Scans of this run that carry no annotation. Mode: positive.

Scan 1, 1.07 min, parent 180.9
98.0 | 328,
101.9 | 297,
116.9 | 1000,
123.0 | 302,
134.9 | 472,
136.9 | 277,
137.9 | 297,
149.1 | 385,
153.0 | 508,
153.0 | 354,
157.0 | 297,
171.0 | 477,
172.0 | 308,
177.0 | 646

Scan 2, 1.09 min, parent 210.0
89.0 | 338,
98.0 | 390,
107.0 | 521,
116.0 | 485,
116.9 | 433,
122.9 | 216,
125.0 | 587,
134.0 | 1000,
139.0 | 246,
141.0 | 397,
143.0 | 659,
155.0 | 236,
159.0 | 452,
177.0 | 331

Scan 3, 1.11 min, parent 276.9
131.0 | 517,
134.9 | 591,
153.0 | 1000,
164.6 | 503,
186.9 | 490,
194.9 | 490,
198.9 | 873,
199.0 | 557,
203.9 | 490,
210.0 | 543,
210.9 | 497,
212.9 | 638,
221.9 | 497,
230.9 | 584

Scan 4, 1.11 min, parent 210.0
89.0 | 361,
98.0 | 506,
107.0 | 486,
116.0 | 650,
116.9 | 414,
125.0 | 1000,
134.0 | 835,
141.0 | 354,
143.0 | 968,
145.2 | 329,
159.0 | 317,
169.0 | 361,
177.0 | 659,
194.9 | 313

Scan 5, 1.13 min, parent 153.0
97.9 | 438,
109.1 | 292,
116.9 | 1000,
117.1 | 347,
125.0 | 326,
134.1 | 438,
134.9 | 764,
135.1 | 410,
136.1 | 278,
153.0 | 854

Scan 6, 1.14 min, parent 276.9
102.0 | 378,
134.9 | 1000,
153.0 | 597,
155.0 | 363,
162.9 | 343,
189.0 | 507,
194.9 | 562,
199.0 | 363,
203.9 | 363,
206.0 | 353,
212.9 | 532,
218.9 | 348,
230.9 | 478,
261.9 | 388

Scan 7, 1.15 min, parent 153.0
94.0 | 341,
105.0 | 253,
108.1 | 165,
116.9 | 659,
118.9 | 177,
126.3 | 40,
134.9 | 1000,
135.1 | 213,
135.9 | 84,
136.1 | 361,
137.0 | 133,
153.0 | 623

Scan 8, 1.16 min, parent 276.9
134.9 | 1000,
136.9 | 646,
155.9 | 569,
171.0 | 914,
181.0 | 578,
183.9 | 629,
194.9 | 854,
196.9 | 604,
199.0 | 888,
200.9 | 621,
212.9 | 879,
225.9 | 621,
230.9 | 888,
231.9 | 914

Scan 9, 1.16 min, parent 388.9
129.1 | 455,
149.0 | 1000,
234.5 | 462,
281.9 | 579,
290.9 | 441,
292.9 | 600,
310.9 | 476,
312.9 | 683,
330.9 | 497,
337.9 | 469,
346.2 | 490,
350.9 | 531,
369.9 | 510,
372.9 | 621

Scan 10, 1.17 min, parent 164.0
89.0 | 343,
107.0 | 288,
116.0 | 784,
116.9 | 385,
125.0 | 1000,
125.5 | 292,
134.0 | 869,
134.0 | 297,
134.9 | 428,
136.0 | 313,
144.0 | 292,
149.1 | 343,
152.9 | 305,
164.0 | 648

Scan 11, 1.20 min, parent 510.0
332.4 | 519,
341.9 | 437,
353.9 | 430,
370.9 | 1000,
377.6 | 563,
378.9 | 467,
388.9 | 785,
393.0 | 467,
400.9 | 437,
412.1 | 459,
413.4 | 444,
414.8 | 444,
425.3 | 474,
455.8 | 437

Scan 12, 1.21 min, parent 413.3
282.4 | 652,
288.9 | 607,
294.9 | 669,
310.9 | 1000,
332.9 | 652,
334.9 | 857,
336.3 | 625,
347.4 | 607,
352.9 | 831,
352.9 | 616,
361.3 | 643,
364.5 | 831,
375.4 | 741,
388.9 | 893

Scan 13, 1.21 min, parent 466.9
136.1 | 611,
163.1 | 787,
257.9 | 621,
308.9 | 676,
344.8 | 611,
352.9 | 667,
354.9 | 648,
368.8 | 602,
368.9 | 1000,
370.9 | 963,
388.9 | 833,
389.8 | 602,
445.2 | 648,
463.9 | 741

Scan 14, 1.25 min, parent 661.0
280.9 | 414,
445.9 | 469,
463.8 | 383,
479.8 | 1000,
487.3 | 508,
489.8 | 430,
494.2 | 352,
508.3 | 320,
516.8 | 336,
548.8 | 328,
572.3 | 414,
593.8 | 445,
594.8 | 406,
624.8 | 336

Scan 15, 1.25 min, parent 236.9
134.9 | 370,
150.9 | 303,
151.0 | 303,
165.9 | 308,
166.9 | 294,
176.0 | 313,
176.5 | 427,
185.9 | 308,
191.5 | 336,
198.9 | 303,
200.9 | 1000,
214.4 | 355,
235.0 | 507,
236.9 | 683

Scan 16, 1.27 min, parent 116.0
98.0 | 875,
107.0 | 1000,
111.0 | 681

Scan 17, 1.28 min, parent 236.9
132.9 | 242,
156.4 | 307,
165.9 | 288,
168.9 | 470,
171.0 | 242,
186.9 | 337,
200.9 | 595,
201.9 | 265,
214.9 | 295,
216.9 | 432,
218.9 | 511,
220.9 | 288,
235.0 | 492,
237.0 | 1000

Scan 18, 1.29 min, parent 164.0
89.0 | 205,
98.0 | 313,
107.0 | 673,
108.0 | 414,
116.0 | 330,
117.0 | 203,
120.1 | 208,
125.0 | 638,
134.0 | 1000,
134.9 | 416,
135.0 | 205,
136.9 | 205,
143.0 | 400,
164.0 | 319

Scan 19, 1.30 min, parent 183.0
89.0 | 746,
96.1 | 303,
98.0 | 299,
100.0 | 299,
102.0 | 469,
116.0 | 536,
125.0 | 732,
127.0 | 339,
134.0 | 594,
134.9 | 1000,
136.9 | 299,
139.0 | 554,
143.5 | 330,
164.0 | 295

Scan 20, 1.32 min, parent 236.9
163.9 | 441,
164.9 | 404,
166.0 | 422,
167.0 | 627,
173.9 | 491,
183.9 | 627,
191.9 | 422,
196.9 | 702,
200.9 | 1000,
218.9 | 1000,
232.0 | 472,
234.9 | 627,
235.0 | 789,
236.9 | 900

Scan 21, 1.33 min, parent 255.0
158.9 | 466,
176.9 | 422,
198.9 | 632,
199.9 | 495,
200.9 | 427,
200.9 | 907,
201.9 | 554,
202.9 | 480,
216.9 | 706,
230.9 | 343,
233.0 | 412,
235.0 | 853,
236.9 | 1000,
253.0 | 750

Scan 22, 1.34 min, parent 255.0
101.9 | 453,
167.9 | 574,
177.9 | 368,
183.9 | 458,
197.9 | 416,
198.9 | 879,
201.9 | 600,
203.9 | 737,
216.9 | 974,
218.9 | 447,
234.9 | 653,
236.9 | 1000,
249.9 | 353,
255.0 | 490

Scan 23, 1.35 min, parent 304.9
100.9 | 275,
194.9 | 581,
210.1 | 310,
212.9 | 549,
221.9 | 268,
227.4 | 250,
234.5 | 243,
242.9 | 268,
245.9 | 447,
249.9 | 257,
260.0 | 275,
261.9 | 257,
262.9 | 268,
263.9 | 1000

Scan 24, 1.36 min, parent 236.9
126.0 | 272,
134.9 | 416,
150.1 | 265,
164.9 | 292,
168.9 | 444,
169.9 | 269,
171.9 | 272,
173.9 | 276,
185.5 | 265,
195.9 | 265,
200.9 | 362,
201.0 | 346,
218.9 | 654,
237.0 | 1000

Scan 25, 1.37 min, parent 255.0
183.9 | 392,
198.9 | 1000,
202.9 | 468,
208.4 | 349,
209.0 | 332,
211.0 | 349,
216.9 | 392,
218.9 | 613,
234.9 | 838,
236.0 | 404,
237.0 | 579,
240.9 | 349,
253.0 | 392,
255.0 | 583

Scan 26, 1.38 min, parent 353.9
183.9 | 486,
212.9 | 696,
231.0 | 703,
248.9 | 710,
271.9 | 594,
282.9 | 594,
289.9 | 507,
292.9 | 507,
293.2 | 587,
294.9 | 551,
297.9 | 507,
298.9 | 565,
298.9 | 630,
312.9 | 1000

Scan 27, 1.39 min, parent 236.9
131.4 | 333,
149.0 | 312,
162.0 | 292,
175.9 | 359,
176.0 | 339,
179.9 | 318,
183.9 | 385,
191.0 | 318,
199.9 | 354,
200.9 | 1000,
203.9 | 302,
216.9 | 312,
218.9 | 662,
236.9 | 807

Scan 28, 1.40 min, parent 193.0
101.0 | 397,
116.9 | 413,
117.9 | 405,
123.0 | 492,
133.1 | 437,
134.0 | 580,
141.0 | 1000,
153.0 | 571,
159.0 | 540,
160.9 | 516,
177.0 | 373,
178.9 | 476,
186.9 | 373,
189.0 | 428

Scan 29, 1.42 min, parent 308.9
120.1 | 593,
166.9 | 602,
193.4 | 602,
200.9 | 637,
213.9 | 593,
233.4 | 699,
233.9 | 584,
236.9 | 593,
248.5 | 637,
256.9 | 646,
260.9 | 1000,
263.9 | 628,
270.9 | 974,
281.9 | 929

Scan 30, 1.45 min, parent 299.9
173.0 | 597,
202.0 | 689,
222.9 | 555,
235.8 | 630,
243.9 | 639,
246.9 | 782,
249.1 | 605,
251.4 | 563,
256.6 | 639,
259.9 | 647,
261.5 | 597,
263.9 | 723,
267.4 | 630,
290.9 | 1000

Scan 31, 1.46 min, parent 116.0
98.0 | 1000

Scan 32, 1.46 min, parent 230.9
112.0 | 418,
131.5 | 405,
134.9 | 614,
158.9 | 601,
166.9 | 475,
168.9 | 456,
182.9 | 411,
183.4 | 411,
186.9 | 633,
194.9 | 1000,
200.1 | 506,
202.0 | 424,
202.4 | 481,
213.3 | 437

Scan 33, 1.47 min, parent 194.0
116.9 | 404,
134.0 | 304,
134.9 | 1000,
137.1 | 265,
138.9 | 313,
139.0 | 222,
153.0 | 300,
157.0 | 204,
159.0 | 200,
169.0 | 278,
171.0 | 226,
177.0 | 330,
189.0 | 469,
189.5 | 204

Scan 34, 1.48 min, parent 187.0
107.5 | 471,
108.0 | 529,
117.0 | 665,
117.9 | 445,
134.0 | 445,
134.5 | 432,
134.9 | 1000,
135.0 | 522,
139.0 | 697,
142.0 | 432,
145.0 | 452,
153.0 | 645,
159.0 | 729,
179.0 | 439

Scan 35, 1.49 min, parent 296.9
153.0 | 621,
203.9 | 467,
204.9 | 416,
216.0 | 518,
230.9 | 971,
232.4 | 423,
237.9 | 474,
239.9 | 511,
260.9 | 1000,
261.4 | 438,
270.4 | 489,
276.4 | 621,
276.9 | 423,
296.9 | 767

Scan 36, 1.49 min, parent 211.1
98.0 | 408,
107.0 | 255,
116.0 | 284,
116.9 | 379,
123.0 | 488,
134.0 | 1000,
134.9 | 400,
139.0 | 176,
141.0 | 694,
143.0 | 462,
159.0 | 241,
162.0 | 163,
173.0 | 167,
177.0 | 274

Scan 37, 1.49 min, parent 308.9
136.0 | 720,
181.4 | 560,
192.0 | 608,
220.4 | 520,
231.9 | 552,
237.1 | 568,
258.9 | 672,
259.1 | 536,
262.4 | 504,
264.9 | 624,
269.9 | 1000,
274.9 | 528,
288.1 | 624,
300.4 | 568

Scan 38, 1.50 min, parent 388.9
146.1 | 278,
149.0 | 1000,
222.9 | 299,
250.9 | 295,
260.4 | 307,
282.4 | 266,
282.9 | 282,
300.9 | 344,
302.9 | 282,
328.4 | 336,
330.4 | 452,
331.9 | 336,
350.9 | 278,
370.9 | 336

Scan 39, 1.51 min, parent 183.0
88.9 | 492,
90.0 | 310,
98.0 | 360,
103.0 | 256,
108.9 | 252,
125.0 | 926,
134.0 | 1000,
134.0 | 273,
136.9 | 285,
139.0 | 273,
143.0 | 496,
146.9 | 269,
151.0 | 260,
157.0 | 260

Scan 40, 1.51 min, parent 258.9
107.0 | 467,
116.0 | 987,
125.0 | 960,
125.1 | 487,
134.9 | 487,
190.9 | 513,
198.9 | 1000,
200.9 | 620,
207.9 | 460,
216.9 | 773,
234.9 | 753,
236.9 | 687,
241.4 | 513,
253.0 | 613

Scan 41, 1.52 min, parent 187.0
89.0 | 475,
102.5 | 518,
109.0 | 475,
116.0 | 583,
116.9 | 655,
121.0 | 619,
122.9 | 770,
129.0 | 503,
135.0 | 518,
141.0 | 813,
143.9 | 583,
149.0 | 503,
159.0 | 892,
177.0 | 1000

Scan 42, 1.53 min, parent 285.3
158.9 | 493,
168.4 | 514,
215.9 | 479,
224.9 | 486,
224.9 | 528,
225.9 | 500,
230.9 | 528,
234.4 | 514,
244.9 | 708,
250.9 | 479,
253.9 | 500,
262.4 | 507,
269.9 | 1000,
270.4 | 493

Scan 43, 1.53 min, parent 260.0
116.0 | 529,
117.5 | 286,
125.0 | 328,
127.9 | 298,
134.0 | 1000,
134.5 | 349,
143.0 | 534,
172.4 | 298,
200.9 | 739,
209.4 | 298,
212.9 | 311,
216.9 | 513,
218.9 | 370,
236.9 | 534

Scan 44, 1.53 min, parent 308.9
171.0 | 578,
174.9 | 578,
185.9 | 569,
215.9 | 612,
219.9 | 638,
234.4 | 724,
260.9 | 1000,
267.9 | 793,
269.9 | 578,
270.4 | 1000,
270.9 | 681,
277.9 | 578,
299.9 | 802,
308.9 | 646

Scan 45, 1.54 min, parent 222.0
102.0 | 527,
114.0 | 341,
116.9 | 725,
122.9 | 291,
134.9 | 747,
153.0 | 1000,
157.9 | 330,
173.0 | 385,
176.0 | 319,
184.0 | 302,
189.0 | 319,
192.9 | 357,
201.0 | 417,
208.9 | 379

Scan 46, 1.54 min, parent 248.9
97.1 | 465,
98.0 | 667,
119.0 | 424,
130.0 | 451,
141.0 | 521,
156.9 | 444,
175.0 | 424,
183.0 | 479,
192.4 | 458,
192.9 | 507,
200.9 | 1000,
205.9 | 465,
212.9 | 771,
230.9 | 465

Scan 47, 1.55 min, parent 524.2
136.1 | 993,
213.1 | 493,
231.1 | 1000,
248.1 | 709,
249.2 | 628,
302.5 | 514,
327.3 | 446,
349.5 | 500,
370.9 | 493,
394.9 | 453,
401.9 | 466,
412.8 | 439,
417.8 | 493,
418.3 | 480

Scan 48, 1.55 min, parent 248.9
99.0 | 504,
134.9 | 450,
164.9 | 870,
165.4 | 481,
173.0 | 504,
181.0 | 496,
184.0 | 626,
186.9 | 489,
188.4 | 534,
191.9 | 504,
194.9 | 1000,
200.9 | 893,
212.9 | 924,
248.9 | 718

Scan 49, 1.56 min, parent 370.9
175.9 | 385,
194.9 | 392,
223.9 | 374,
237.9 | 416,
240.2 | 452,
250.4 | 410,
257.9 | 428,
274.4 | 470,
283.1 | 422,
292.8 | 380,
308.9 | 367,
325.9 | 494,
338.9 | 374,
354.9 | 1000

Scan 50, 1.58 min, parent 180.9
100.9 | 487,
104.0 | 705,
107.0 | 669,
115.0 | 435,
117.9 | 469,
121.0 | 496,
123.0 | 539,
134.9 | 1000,
139.0 | 504,
141.0 | 452,
157.0 | 487,
159.0 | 443,
176.9 | 461,
177.0 | 435

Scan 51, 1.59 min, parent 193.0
104.0 | 725,
106.0 | 520,
116.9 | 472,
117.9 | 441,
134.9 | 504,
135.1 | 496,
135.9 | 441,
136.9 | 512,
153.0 | 1000,
158.9 | 496,
159.0 | 669,
168.9 | 536,
171.0 | 851,
177.0 | 638

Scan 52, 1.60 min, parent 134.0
89.0 | 211,
89.5 | 235,
98.0 | 203,
99.9 | 199,
107.0 | 809,
111.0 | 179,
116.0 | 510,
116.9 | 594,
118.1 | 283,
118.9 | 32,
125.0 | 1000,
125.1 | 299,
131.0 | 195,
134.0 | 920

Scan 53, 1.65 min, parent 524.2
133.1 | 617,
136.1 | 500,
223.1 | 525,
223.9 | 517,
231.1 | 775,
249.2 | 1000,
279.1 | 750,
310.2 | 500,
330.5 | 517,
377.3 | 550,
434.8 | 683,
438.8 | 642,
451.5 | 542,
458.8 | 517

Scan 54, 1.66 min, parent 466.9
102.9 | 434,
276.9 | 428,
303.9 | 440,
310.9 | 447,
320.9 | 428,
334.9 | 610,
339.2 | 604,
350.9 | 553,
352.9 | 447,
358.4 | 503,
370.9 | 1000,
376.2 | 465,
403.7 | 428,
432.8 | 421

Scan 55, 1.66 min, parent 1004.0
239.1 | 104,
366.2 | 89,
520.0 | 106,
783.8 | 130,
788.2 | 87,
794.8 | 83,
817.6 | 89,
890.7 | 126,
940.3 | 81,
944.0 | 1000,
945.0 | 325,
946.0 | 110,
947.0 | 98,
987.8 | 79

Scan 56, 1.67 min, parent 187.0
98.0 | 473,
111.0 | 465,
119.0 | 542,
125.0 | 574,
134.9 | 938,
135.0 | 566,
139.0 | 488,
139.0 | 481,
141.0 | 791,
144.0 | 504,
159.0 | 892,
169.5 | 473,
173.0 | 481,
177.0 | 1000

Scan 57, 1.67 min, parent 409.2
126.1 | 1000,
195.1 | 484,
254.9 | 671,
292.3 | 439,
320.9 | 478,
329.4 | 432,
341.2 | 458,
349.2 | 536,
349.9 | 581,
352.9 | 574,
361.7 | 484,
370.9 | 716,
386.9 | 497,
388.9 | 652

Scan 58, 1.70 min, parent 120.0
103.1 | 237,
116.9 | 1000

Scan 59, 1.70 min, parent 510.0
323.2 | 456,
365.4 | 529,
370.9 | 706,
374.1 | 529,
380.0 | 596,
388.9 | 1000,
389.9 | 772,
408.9 | 485,
411.4 | 537,
425.8 | 471,
428.8 | 647,
467.8 | 478,
498.5 | 448,
507.3 | 507

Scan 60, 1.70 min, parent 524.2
133.1 | 826,
136.1 | 1000,
231.1 | 778,
248.1 | 416,
249.2 | 850,
250.2 | 362,
312.5 | 357,
339.5 | 314,
360.9 | 353,
386.5 | 357,
394.9 | 377,
410.2 | 362,
434.9 | 309,
445.3 | 440

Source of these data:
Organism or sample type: Homo sapiens
MS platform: maXis
This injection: extract: ethyl acetate then methanol; material: sputum; method: Bruker maXis qTOF, positive mode, LC-MS/MS; clinical group: cystic fibrosis
Data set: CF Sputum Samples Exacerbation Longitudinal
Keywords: cystic fibrosis, sputum
